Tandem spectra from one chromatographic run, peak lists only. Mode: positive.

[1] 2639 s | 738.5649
mzs = [721.5223, 683.5354, 680.4714, 603.5745, 597.5051, 529.5743, 475.2877, 457.2653, 419.2483, 401.2503, 339.3453, 323.3139, 321.2499, 303.2292, 285.2147, 275.2826, 265.1913, 247.2427, 219.2348, 210.9945, 205.1564, 191.0809, 187.1398, 185.0372, 184.0086, 177.1919, 154.9620];
intensities = [39, 43, 29, 882, 21, 82, 237, 163, 216, 216, 44, 51, 168, 456, 163, 41, 596, 142, 30, 182, 50, 52, 22, 33, 999, 30, 119];

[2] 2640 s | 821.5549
mzs = [746.5179, 723.5205, 706.5365, 693.0714, 665.6822, 604.8809, 483.2440, 480.4298, 423.8832, 349.9604, 340.2940, 339.2908, 334.9587, 300.0053, 272.1591, 261.1576, 201.0542, 185.0755, 184.0728];
intensities = [50, 167, 45, 56, 55, 53, 74, 46, 57, 47, 142, 178, 58, 74, 51, 51, 62, 124, 999];

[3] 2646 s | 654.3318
mzs = [637.3240, 599.2944, 598.3010, 543.3058, 492.5456, 474.4208, 462.4679, 448.4548, 447.1646, 444.4072, 264.2357, 236.1809];
intensities = [114, 246, 140, 22, 257, 999, 39, 22, 43, 25, 456, 123];

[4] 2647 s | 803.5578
mzs = [801.0149, 797.0408, 794.3420, 791.1473, 790.1608, 789.5381, 786.3444, 705.7620, 696.9612, 671.5946, 537.5210, 500.4980, 493.0945, 451.2574, 450.4565];
intensities = [671, 840, 360, 302, 174, 628, 174, 567, 415, 999, 201, 183, 150, 310, 352];

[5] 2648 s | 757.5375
mzs = [741.6158, 629.4065, 584.2748, 429.1020, 388.7430, 359.0281, 341.0197, 339.2890, 336.9914, 299.0612, 265.2520, 195.0049, 187.0230, 186.0779, 185.0762, 184.0729, 155.0103, 149.0447, 132.1632, 121.1012, 106.1376, 105.8802, 98.9846];
intensities = [23, 26, 23, 24, 24, 34, 34, 460, 23, 62, 79, 28, 21, 50, 89, 999, 258, 29, 28, 33, 21, 22, 42];

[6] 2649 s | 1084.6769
mzs = [1075.9547, 1068.6530, 1066.6810, 1057.5876, 1042.3535, 1040.6036, 1028.5151, 1026.8577, 1000.4188, 997.4304, 983.1350, 966.7997, 866.8263, 841.6276, 838.8101, 826.5420, 812.6360, 793.6328, 784.6893, 742.6086, 698.6247, 646.9495, 594.1898, 523.2579, 481.1058, 480.1620, 378.3214, 295.1621];
intensities = [665, 185, 999, 421, 191, 553, 170, 338, 422, 327, 660, 445, 153, 206, 347, 247, 203, 197, 522, 305, 219, 379, 280, 368, 631, 154, 155, 171];

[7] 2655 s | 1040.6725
mzs = [1022.5646, 1008.9185, 1004.8945, 1002.7896, 997.8958, 978.4366, 963.4708, 955.5242, 938.6245, 911.6349, 884.5178, 871.7269, 858.0122, 842.6140, 839.3912, 835.2776, 830.7349, 826.6249, 722.7666, 680.5773, 646.6017, 622.7958, 600.2960, 554.5571, 536.7875, 521.5903, 311.2758, 281.2214];
intensities = [999, 90, 142, 151, 78, 62, 309, 108, 84, 66, 99, 104, 187, 127, 97, 138, 107, 65, 70, 73, 92, 82, 111, 215, 341, 118, 134, 85];

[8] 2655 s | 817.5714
mzs = [633.3223, 620.7283, 607.3606, 435.2495, 334.2178, 219.1742, 185.0767, 184.0729, 170.8068, 154.0403, 142.1154, 138.0768];
intensities = [50, 38, 38, 38, 32, 314, 120, 999, 31, 36, 31, 33];

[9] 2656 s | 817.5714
mzs = [760.8212, 679.9165, 676.0442, 647.4271, 634.4734, 598.4144, 575.2194, 479.2090, 341.2437, 334.1343, 322.0430];
intensities = [402, 279, 699, 999, 369, 817, 322, 339, 313, 697, 401];

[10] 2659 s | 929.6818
mzs = [912.4595, 911.4281, 888.8132, 866.9797, 854.2085, 842.6575, 795.4796, 767.6740, 741.6597, 692.4802, 687.5311, 686.4857, 669.5240, 665.6418, 625.3474, 621.7181, 617.4791, 592.6106, 591.4164, 561.4626, 551.5482, 549.5269, 537.5449, 464.2507, 406.8929, 374.2665, 349.3768, 286.9276];
intensities = [350, 496, 137, 137, 502, 117, 176, 311, 130, 210, 999, 163, 634, 253, 122, 133, 190, 234, 204, 199, 119, 226, 149, 145, 218, 121, 121, 341];

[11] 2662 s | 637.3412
mzs = [581.3093, 431.2193, 417.2496, 385.2140, 375.1457, 367.2247, 353.2066, 337.2289, 319.0642, 311.1494, 281.1158];
intensities = [44, 999, 39, 43, 410, 130, 62, 41, 21, 42, 35];

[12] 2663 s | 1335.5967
mzs = [1317.3593, 1306.3014, 1304.9478, 1299.5745, 1272.7136, 1250.8285, 1239.4528, 1208.5715, 1173.9788, 1134.6803, 1132.5513, 1105.2863, 1063.8370, 977.7649, 970.6914, 819.6036, 699.4857, 658.7973, 596.9827, 582.2832, 332.2937, 293.9912];
intensities = [254, 50, 32, 86, 93, 999, 55, 35, 126, 24, 477, 70, 203, 43, 139, 83, 461, 95, 120, 96, 25, 42];

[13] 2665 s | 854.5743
mzs = [847.9067, 841.4030, 840.2324, 834.5707, 816.5504, 769.6376, 767.5499, 765.0577, 758.2025, 697.7502, 671.4839, 598.0555, 585.2238, 572.1920, 513.8646, 511.7891, 487.3419, 449.4583, 443.4498, 351.3104, 256.1865];
intensities = [139, 176, 311, 244, 416, 140, 999, 124, 565, 426, 62, 276, 49, 191, 168, 50, 219, 439, 301, 178, 372];

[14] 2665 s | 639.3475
mzs = [621.3740, 607.3204, 583.3629, 582.3366, 433.1974, 432.1916, 431.2183, 419.1897, 418.1642, 387.2260, 386.1840, 377.1356, 376.1228, 375.1234, 369.2166, 368.2278, 367.2160, 355.2231, 354.2114, 353.3206, 339.2566, 338.2202, 337.1874, 313.2198, 312.2171, 311.1123, 282.1580, 281.1301];
intensities = [23, 25, 73, 22, 999, 960, 373, 38, 48, 36, 37, 326, 423, 255, 111, 118, 70, 44, 37, 184, 33, 47, 28, 27, 44, 38, 25, 25];

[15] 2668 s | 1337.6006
mzs = [1321.0753, 1319.5474, 1299.3071, 1252.9419, 1230.4235, 1227.4266, 1220.8209, 1196.2478, 1133.0656, 1122.5070, 972.3052, 793.3623, 704.6655, 701.2822, 700.3832, 699.4702];
intensities = [82, 119, 52, 104, 68, 37, 57, 89, 75, 71, 47, 71, 63, 999, 435, 137];

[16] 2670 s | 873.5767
mzs = [829.7813, 615.1647, 613.5462, 517.6664, 483.3471, 368.1698, 365.0144, 338.9223, 286.9590, 283.2832, 283.0221, 265.2707, 264.2684, 222.0135, 185.0775, 184.0727, 165.8243];
intensities = [62, 73, 210, 68, 68, 74, 68, 65, 57, 64, 119, 300, 444, 164, 128, 999, 60];

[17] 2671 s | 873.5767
mzs = [855.5989, 841.3501, 837.6366, 813.4700, 783.7007, 772.4976, 755.2659, 733.6914, 715.1830, 694.4136, 688.6295, 617.3546, 613.7682, 611.5215, 590.2240, 562.5396, 549.5445, 531.6168, 530.5972, 505.1194, 502.0276, 489.3248, 474.4461, 411.3531, 299.3464, 282.9818, 264.1687, 184.1531];
intensities = [999, 273, 333, 873, 234, 280, 422, 244, 308, 305, 585, 254, 930, 239, 711, 542, 406, 556, 358, 362, 312, 354, 225, 429, 273, 272, 406, 264];

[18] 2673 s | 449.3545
mzs = [440.2896, 432.2679, 431.3801, 430.3529, 393.1809, 389.3525, 309.2624, 308.2465, 307.2499, 291.1172, 290.1594, 289.2159, 243.0098, 150.9455, 149.9496, 148.9859, 143.1121, 142.0882, 141.0922];
intensities = [23, 49, 129, 28, 32, 38, 151, 84, 56, 999, 871, 380, 33, 25, 37, 92, 91, 311, 537];

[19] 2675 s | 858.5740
mzs = [850.5261, 841.3359, 839.9178, 816.5157, 801.1392, 799.7460, 786.2585, 779.7872, 764.5496, 757.3646, 739.6610, 738.6686, 716.9233, 696.8823, 617.5605, 616.2267, 613.6343, 605.5425, 602.2219, 592.5475, 576.2092, 503.1483, 493.5276, 489.3405, 464.4633, 372.1475, 282.9327, 244.9615];
intensities = [840, 659, 999, 308, 379, 846, 151, 414, 156, 507, 220, 131, 889, 159, 251, 488, 694, 134, 237, 164, 350, 125, 280, 136, 223, 111, 836, 196];

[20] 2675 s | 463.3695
mzs = [453.2081, 452.0280, 446.5104, 445.3245, 407.3732, 406.3170, 403.2274, 389.3521, 376.1292, 352.3785, 351.3509, 343.2926, 323.2547, 309.2178, 305.1605, 303.9628, 290.3159, 268.1644, 265.0317, 257.0443, 195.0626, 149.0605, 133.0046, 117.1360];
intensities = [99, 124, 373, 999, 249, 40, 81, 109, 43, 75, 73, 55, 364, 97, 134, 148, 145, 84, 46, 65, 31, 79, 106, 28];

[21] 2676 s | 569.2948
mzs = [513.2318, 457.1687, 401.1066];
intensities = [149, 999, 204];

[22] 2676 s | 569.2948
mzs = [514.0308, 513.2507, 457.2584];
intensities = [48, 999, 71];

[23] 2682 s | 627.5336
mzs = [627.5422, 535.6021, 371.2547, 353.3911, 345.2957, 340.1959, 339.2514, 315.2854, 313.2970, 297.2689, 295.2748, 289.3242, 271.2452, 269.2369, 265.2739, 239.1837, 229.2216, 215.1676, 205.2033, 203.1998, 201.0959, 187.1445, 175.1329, 173.1196, 161.0802, 159.0396, 145.0954, 131.1215];
intensities = [999, 51, 204, 60, 123, 43, 599, 54, 174, 86, 33, 37, 47, 35, 62, 78, 41, 62, 37, 76, 56, 40, 33, 46, 34, 51, 57, 30];

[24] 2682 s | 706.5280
mzs = [186.0774, 185.0766, 184.0729, 124.9997];
intensities = [101, 251, 999, 23];

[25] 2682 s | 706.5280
mzs = [186.0073, 184.9895, 183.9894];
intensities = [142, 351, 999];

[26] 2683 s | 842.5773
mzs = [842.5714, 829.6108, 824.6493, 824.0330, 783.5382, 782.1372, 781.4979, 779.6152, 770.3246, 744.8593, 740.8593, 699.2273, 696.6094, 680.5641, 659.4786, 624.5210, 606.4343, 586.3490, 562.2046, 545.6768, 518.7447, 500.4859, 498.3685, 494.8379, 473.1550, 321.9643, 305.8596, 233.1446];
intensities = [999, 77, 102, 102, 76, 61, 55, 55, 44, 288, 67, 59, 111, 274, 212, 69, 64, 45, 82, 94, 133, 256, 78, 46, 30, 35, 52, 68];

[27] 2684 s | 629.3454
mzs = [611.4489, 593.4737, 536.8288, 523.3121, 377.2419, 373.2362, 372.2787, 347.3480, 346.3651, 341.3546, 340.3604, 339.3375, 314.3664, 305.3778, 290.3559, 265.3346, 248.1466, 240.1950, 222.1761, 219.2280, 216.2328, 203.1780, 187.1275, 186.2170, 175.2144, 162.1766, 160.1080, 131.1309];
intensities = [252, 242, 263, 204, 287, 529, 738, 282, 521, 999, 869, 944, 381, 224, 330, 236, 230, 526, 375, 251, 213, 558, 472, 384, 233, 242, 256, 284];

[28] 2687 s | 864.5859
mzs = [847.8749, 846.6637, 832.6979, 821.8657, 778.8463, 758.4337, 726.4766, 720.1860, 709.2814, 707.5667, 702.1354, 680.5464, 677.7272, 665.3405, 661.1038, 622.6289, 617.6344, 595.2227, 583.3407, 582.2028, 524.6481, 522.6678, 521.7092, 506.3814, 492.3496, 481.0573, 409.8364, 396.3707];
intensities = [123, 999, 90, 81, 33, 36, 96, 27, 51, 77, 45, 117, 69, 26, 25, 47, 69, 44, 51, 28, 35, 44, 108, 49, 47, 79, 39, 51];

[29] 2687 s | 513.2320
mzs = [457.1685, 401.1062, 345.0439];
intensities = [999, 660, 116];

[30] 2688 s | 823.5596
mzs = [666.7629, 500.0615, 485.2628, 459.2485, 387.2851, 387.1693, 386.1695, 365.3045, 361.4174, 361.2748, 351.6803, 339.2888, 305.9801, 255.7710, 244.8632, 238.0340, 222.0132, 195.0017, 193.2321, 192.9959, 192.9844, 185.0760, 184.0728, 120.9660, 112.0278, 109.0231];
intensities = [53, 55, 537, 552, 163, 54, 98, 851, 52, 94, 52, 922, 364, 50, 50, 48, 787, 127, 46, 46, 40, 130, 999, 928, 57, 49];

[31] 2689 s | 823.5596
mzs = [808.8456, 805.7268, 795.4596, 790.8979, 781.4768, 779.7070, 777.7587, 767.6279, 765.8060, 763.7791, 669.6288, 611.9489, 605.3669, 557.2313, 543.2004, 487.3571, 485.2501, 476.3734, 459.4791, 387.3283, 358.0400, 347.4306, 306.0062, 221.9947];
intensities = [297, 451, 82, 185, 281, 345, 141, 814, 208, 227, 290, 94, 570, 96, 239, 324, 999, 247, 206, 353, 254, 185, 163, 187];

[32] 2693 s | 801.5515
mzs = [784.7443, 783.9800, 783.3622, 742.5580, 741.7502, 728.8544, 683.4821, 660.7963, 603.4224, 541.2958, 536.2928, 489.3969, 488.7169, 472.7489, 463.2359, 462.2292, 393.3730, 368.7767, 365.3629, 307.1544, 219.2111, 185.1122, 184.1601];
intensities = [69, 76, 59, 309, 72, 113, 72, 88, 78, 82, 97, 93, 211, 128, 277, 42, 125, 63, 58, 103, 999, 98, 774];

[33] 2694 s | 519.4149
mzs = [510.9075, 505.1024, 504.1298, 502.3123, 501.3184, 491.3619, 477.8164, 475.1805, 469.3693, 463.5630, 461.3781, 459.2986, 455.2809, 433.0986, 408.0699, 394.6604, 393.2698, 392.1550, 345.1463, 336.0986, 325.2516, 284.2120, 281.0385, 252.1793, 247.9275, 243.0933, 147.1176];
intensities = [118, 48, 135, 241, 999, 45, 98, 77, 51, 154, 103, 49, 52, 50, 34, 28, 69, 121, 55, 47, 88, 25, 87, 156, 37, 78, 28];

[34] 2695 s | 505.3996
mzs = [502.1498, 496.3773, 488.7537, 487.5051, 447.4047, 417.2026, 392.1626, 322.1960, 281.1867, 221.1567, 219.9450, 193.1451];
intensities = [27, 22, 235, 999, 55, 114, 45, 75, 174, 67, 23, 41];

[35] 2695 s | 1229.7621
mzs = [1216.8055, 1213.2469, 1212.1733, 1208.0923, 1207.2889, 1183.8969, 1178.6886, 1176.2239, 1169.2058, 1166.0503, 1157.6416, 1149.6274, 1113.8813, 1078.3829, 938.6122, 907.9323, 881.4235, 845.9491, 784.2770, 724.5976, 652.2630, 635.1919, 614.9667, 548.8855, 479.3380, 461.2530, 362.9442, 280.2180];
intensities = [66, 62, 999, 457, 220, 86, 310, 222, 82, 230, 380, 132, 205, 86, 588, 188, 315, 324, 168, 126, 219, 141, 323, 154, 206, 93, 118, 96];

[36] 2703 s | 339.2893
mzs = [339.2848, 321.2627, 266.1663, 265.2476, 248.2820, 247.1870, 195.0509, 191.1957, 185.0834, 181.2086, 179.1858, 177.1540, 167.1661, 165.1093, 163.1843, 155.0183, 151.1271, 149.1442, 142.8839, 137.1032, 135.0620, 125.1091, 123.1504, 121.1365, 111.1255, 109.0914, 107.1233, 95.0799];
intensities = [999, 20, 29, 500, 26, 375, 30, 31, 14, 17, 16, 34, 41, 26, 40, 15, 23, 67, 18, 29, 111, 23, 28, 75, 50, 44, 23, 72];

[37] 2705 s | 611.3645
mzs = [556.3486, 555.3211, 499.2433, 269.1727];
intensities = [31, 999, 68, 35];

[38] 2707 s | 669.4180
mzs = [652.7364, 644.4858, 642.8160, 638.4291, 635.0953, 613.3076, 612.2369, 608.5605, 571.0941, 471.6536, 466.3910, 373.2323, 329.2942];
intensities = [159, 81, 134, 234, 432, 999, 39, 110, 67, 30, 78, 109, 75];

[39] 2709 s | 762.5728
mzs = [745.6417, 744.6244, 703.5592, 701.6464, 664.5011, 621.4760, 577.6379, 522.3666, 496.5229, 478.3768, 186.0494, 185.0624, 183.9453];
intensities = [22, 333, 21, 46, 606, 999, 108, 27, 42, 22, 38, 62, 667];

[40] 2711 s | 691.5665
mzs = [681.2355, 674.7358, 673.6694, 631.4372, 186.0552, 184.9601, 183.9934];
intensities = [23, 39, 265, 36, 200, 337, 999];

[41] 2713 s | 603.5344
mzs = [603.5303, 585.4600, 530.1449, 529.5155, 343.3727, 342.2802, 341.3976, 323.3208, 322.2333, 321.3274, 303.2701, 266.2861, 265.2897, 248.2841, 247.2375, 191.2111, 165.1231, 163.1095, 151.1788, 149.1223, 134.9840];
intensities = [999, 11, 9, 92, 27, 34, 17, 9, 12, 182, 11, 24, 450, 12, 72, 10, 13, 13, 23, 11, 27];

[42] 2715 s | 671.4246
mzs = [654.6025, 653.6898, 652.9829, 629.7698, 625.5819, 622.4639, 615.4194, 614.3204, 613.4968, 612.5361, 611.4116, 608.6685, 597.3489, 573.5685, 541.6464, 528.1888, 511.6848, 502.7055, 489.3034, 488.5470, 464.3608, 457.2712, 439.9470, 369.3015, 361.2828, 353.2317, 315.2314, 184.1455];
intensities = [157, 780, 191, 94, 72, 147, 128, 103, 529, 999, 283, 79, 62, 100, 90, 52, 64, 56, 53, 181, 87, 57, 49, 61, 61, 51, 50, 435];

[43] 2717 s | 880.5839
mzs = [863.9194, 862.6576, 837.0780, 834.8698, 804.8165, 793.6160, 788.5612, 782.2373, 736.5957, 718.6978, 717.8907, 717.0812, 700.2579, 699.1492, 650.6541, 628.2391, 626.1677, 625.2866, 583.6119, 556.6130, 555.9685, 523.1786, 520.3724, 493.2105, 306.1646, 304.9834, 286.9829, 263.1800];
intensities = [139, 214, 47, 60, 61, 85, 75, 51, 47, 110, 79, 48, 40, 49, 41, 55, 52, 201, 64, 999, 37, 41, 40, 81, 93, 96, 790, 52];

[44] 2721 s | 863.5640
mzs = [861.3175, 846.8521, 845.5078, 832.4957, 827.3405, 816.7892, 807.4189, 805.5653, 804.9622, 779.7003, 765.4497, 705.7854, 602.6979, 594.4635, 593.7744, 583.3793, 579.6998, 550.3972, 539.5874, 538.6836, 535.6992, 507.2385, 499.4659, 488.0357, 446.2909, 358.9318, 287.0632, 285.0389];
intensities = [285, 506, 999, 146, 788, 178, 258, 182, 161, 667, 327, 284, 181, 309, 160, 273, 829, 173, 566, 553, 171, 163, 193, 320, 222, 162, 249, 126];

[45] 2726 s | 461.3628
mzs = [321.3241, 307.1455, 303.1170, 289.1240, 149.0188, 141.0604, 113.1199, 85.0548];
intensities = [196, 377, 965, 999, 40, 583, 29, 158];

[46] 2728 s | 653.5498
mzs = [653.5582, 635.5438, 597.3024, 579.6481, 447.2267, 387.3798, 371.2496, 353.3118, 342.3890, 341.3551, 339.3671, 321.3001, 315.3196, 297.1764, 265.2594, 255.1588, 247.1402, 243.1267, 227.0834, 215.1599, 213.0443, 203.1641, 201.2368, 187.0702, 185.1007, 171.0577, 159.1272, 145.1075];
intensities = [999, 53, 164, 44, 58, 45, 444, 38, 73, 59, 261, 90, 63, 109, 143, 44, 43, 36, 42, 77, 35, 74, 65, 37, 42, 40, 37, 44];

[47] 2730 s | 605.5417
mzs = [549.5823, 548.6142, 532.8345, 531.5950, 530.6208, 340.3457, 324.2927, 323.3125, 322.3514, 321.2546, 304.3099, 295.1797, 286.2101, 267.2022, 266.2383, 265.2472, 249.2933, 248.3049, 247.2417, 245.2600, 196.0648, 177.1255, 166.1553, 165.1581, 164.1585, 163.1239, 149.1158, 135.1503];
intensities = [40, 63, 40, 370, 175, 61, 46, 335, 607, 349, 56, 29, 29, 517, 999, 838, 74, 248, 193, 29, 47, 31, 32, 70, 51, 30, 96, 88];

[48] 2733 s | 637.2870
mzs = [637.2861, 581.2416, 525.1790, 469.1167, 449.1306, 431.1742, 393.0917, 369.1646, 367.2033, 337.0265, 311.0858, 260.9742, 255.0234, 197.0027, 189.1638, 185.0761, 184.0729, 147.1166, 99.0263];
intensities = [999, 165, 66, 8, 187, 17, 22, 15, 9, 11, 9, 7, 6, 6, 9, 6, 52, 24, 37];

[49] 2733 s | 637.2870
mzs = [637.2845, 619.4040, 582.3948, 581.2721, 526.3492, 525.2569, 450.1200, 449.1480, 431.1826, 393.1343, 375.0347, 370.1790, 369.1878, 367.2365, 313.1660, 311.0304, 254.9314, 184.0371];
intensities = [999, 6, 6, 75, 8, 11, 30, 108, 29, 10, 11, 6, 24, 7, 8, 7, 5, 11];

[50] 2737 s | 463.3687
mzs = [447.2511, 446.4034, 445.4723, 435.1960, 427.2671, 407.3885, 403.2626, 393.3047, 377.7453, 371.2919, 366.8400, 351.1375, 333.1403, 327.4001, 319.3658, 313.3315, 305.1935, 295.1761, 291.0721, 277.0878, 239.1188, 236.1840, 188.1171, 183.9814, 157.1080, 151.1849, 141.1422, 111.0709];
intensities = [123, 529, 999, 61, 284, 206, 239, 88, 77, 65, 209, 438, 206, 141, 224, 108, 424, 547, 306, 153, 177, 154, 85, 62, 56, 64, 113, 189];

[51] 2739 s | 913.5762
mzs = [895.6328, 877.8378, 854.6201, 769.7941, 751.5713, 671.7002, 657.8608, 654.5374, 653.5914, 652.6402, 651.6128, 631.3555, 629.5446, 628.2502, 558.2112, 543.3475, 493.4355, 371.2987, 369.3480, 368.3440, 367.3047, 341.3073, 339.3683, 298.9960];
intensities = [136, 40, 23, 21, 21, 30, 42, 20, 999, 169, 89, 51, 22, 22, 25, 23, 27, 27, 45, 33, 40, 31, 41, 53];

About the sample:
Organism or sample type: Homo sapiens
Instrument: LTQ Orbitrap Velos
This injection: strain: Calu-3; time: 48 h; method: lipidomics LC-MS/MS, positive mode, C18 column, LTQ Orbitrap Velos; material: cultured lung cells, lipid extract; extract: MPLEx chloroform/methanol, organic phase (lipids); treatment: mock infection
Data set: Human Calu-3 cell lipidome response to H1N1
Accession: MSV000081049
